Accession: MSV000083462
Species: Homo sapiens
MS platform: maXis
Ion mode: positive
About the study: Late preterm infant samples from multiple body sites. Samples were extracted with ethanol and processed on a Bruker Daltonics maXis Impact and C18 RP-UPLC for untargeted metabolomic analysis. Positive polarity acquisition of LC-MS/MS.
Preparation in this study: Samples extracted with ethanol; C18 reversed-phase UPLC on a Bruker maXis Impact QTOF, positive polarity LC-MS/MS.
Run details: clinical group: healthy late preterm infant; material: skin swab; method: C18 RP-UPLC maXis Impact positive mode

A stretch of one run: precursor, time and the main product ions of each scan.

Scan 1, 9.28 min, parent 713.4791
strong (>30%): 713.4841
medium (5-30%): 711.4326 621.4271 505.3405 447.2957 389.2529 387.2433 117.0914 115.0762 108.0879

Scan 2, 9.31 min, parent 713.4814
strong (>30%): 713.4838
medium (5-30%): 711.4362 679.4632
weak (<5%): 621.4319 505.3396 447.2988 117.0951 115.0780 108.0852 87.0439

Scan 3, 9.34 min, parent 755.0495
strong (>30%): 679.4650 621.4324 563.3871 505.3344 447.2964 389.2574 233.1757 186.1255 175.1340 157.1058

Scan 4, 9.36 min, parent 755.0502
strong (>30%): 679.4695 621.4185 563.3785 505.3395 447.2970 389.2593 233.1757 175.1340 157.1068 117.0922

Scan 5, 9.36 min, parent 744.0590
strong (>30%): 737.5121 679.4661 621.4240 563.3805 505.3396 447.2978 389.2538 175.1348 117.0916 115.0765

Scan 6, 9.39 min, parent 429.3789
strong (>30%): 429.3785
medium (5-30%): 427.3442 411.3655 393.3567 175.1150 163.1184 159.1212 157.1032 135.1142 95.0875

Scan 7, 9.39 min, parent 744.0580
strong (>30%): 737.5084 679.4660 621.4249 563.3824 505.3421 447.2971 389.2588 175.1348 117.0925 115.0767

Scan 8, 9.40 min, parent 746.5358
strong (>30%): 679.4663 621.4288 563.3840 505.3407 447.2980 389.2550 387.2400 175.1352 117.0928 115.0764

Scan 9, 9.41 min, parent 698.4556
strong (>30%): 698.4603
medium (5-30%): 675.4528 337.1108
weak (<5%): 384.3324

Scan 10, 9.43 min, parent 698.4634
strong (>30%): 698.4589
medium (5-30%): 676.4642 675.4583 384.3325 337.1110
weak (<5%): 675.9419 401.3610 399.2430

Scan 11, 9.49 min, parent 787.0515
strong (>30%): 787.0514
weak (<5%): 785.5355 679.4641 622.4094 621.4265 563.3752 505.3452 389.2617 337.1056 186.1241

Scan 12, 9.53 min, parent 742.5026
strong (>30%): 742.5048
medium (5-30%): 505.3455 503.3157 389.2604 233.1819 175.1385
weak (<5%): 438.3008

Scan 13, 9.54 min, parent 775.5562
strong (>30%): 737.5094 679.4671 621.4280 563.3813 505.3404 447.2983 389.2554 186.1266 175.1357 117.0922

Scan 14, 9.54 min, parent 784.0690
strong (>30%): 679.4729 621.4191 563.3840 505.3372 447.2963 389.2580 186.1262 175.1371 157.1036 117.0927

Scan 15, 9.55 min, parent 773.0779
strong (>30%): 737.5060 679.4673 621.4277 563.3807 505.3395 447.2967 389.2556 175.1360 157.1051 117.0922

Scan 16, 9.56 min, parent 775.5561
strong (>30%): 737.5095 679.4689 621.4249 563.3825 505.3402 447.2977 389.2553 186.1260 175.1345 117.0916

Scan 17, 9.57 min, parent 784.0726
strong (>30%): 737.5197 679.4669 621.4269 563.3799 505.3386 447.2953 389.2553 331.2117 175.1346 117.0915

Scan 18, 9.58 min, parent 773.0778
strong (>30%): 737.5108 679.4660 621.4251 563.3821 505.3416 447.2983 389.2559 331.2115 175.1340 117.0921

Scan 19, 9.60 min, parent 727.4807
strong (>30%): 727.4805 725.8405
medium (5-30%): 725.5040 117.0894 115.0765 108.0880
weak (<5%): 704.4948 175.1397 87.0477

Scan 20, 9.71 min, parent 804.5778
strong (>30%): 737.5105 679.4646 621.4275 563.3810 505.3409 447.2986 389.2563 233.1770 175.1358 117.0918

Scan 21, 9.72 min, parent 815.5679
strong (>30%): 815.5686
weak (<5%): 795.5409 679.4764 621.4217 563.3822 505.3470 337.1078 186.1257 175.1354 117.0900

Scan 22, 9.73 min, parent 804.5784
strong (>30%): 737.5076 679.4683 621.4229 563.3807 505.3415 447.2975 389.2544 186.1265 175.1348 117.0918

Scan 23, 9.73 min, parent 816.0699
strong (>30%): 816.0693
medium (5-30%): 814.5631
weak (<5%): 737.5126 621.4288 563.3839 505.3427 447.3011 337.1124 186.1270 117.0926

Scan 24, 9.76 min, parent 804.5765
strong (>30%): 737.5110 679.4643 621.4230 563.3818 505.3394 447.2967 389.2556 186.1264 175.1361 117.0914

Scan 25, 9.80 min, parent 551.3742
strong (>30%): 551.3739
medium (5-30%): 307.1105 249.0673 233.1115 232.1178 204.0960 203.0996 174.0754
weak (<5%): 494.0039 337.1087

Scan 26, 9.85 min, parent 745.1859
strong (>30%): 745.1828
medium (5-30%): 447.3006 337.1093 190.9041

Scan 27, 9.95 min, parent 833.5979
strong (>30%): 795.5490 737.5098 679.4637 621.4244 563.3828 505.3376 447.2961 389.2559 175.1342 117.0919

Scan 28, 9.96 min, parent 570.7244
strong (>30%): 570.7221
weak (<5%): 365.1448 247.0461 233.1162 232.1202 209.0336 203.0974 175.0711 174.0708 154.0532

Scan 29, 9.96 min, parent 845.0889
strong (>30%): 845.0927
medium (5-30%): 843.5771
weak (<5%): 737.5032 621.4249 563.3818 505.3467 447.2932 233.1738 186.1280 157.1049

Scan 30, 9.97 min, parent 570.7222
strong (>30%): 570.7206
medium (5-30%): 249.0651 155.0801
weak (<5%): 563.3829 423.1972 307.1044 232.1164 203.0979 175.0701 174.0729
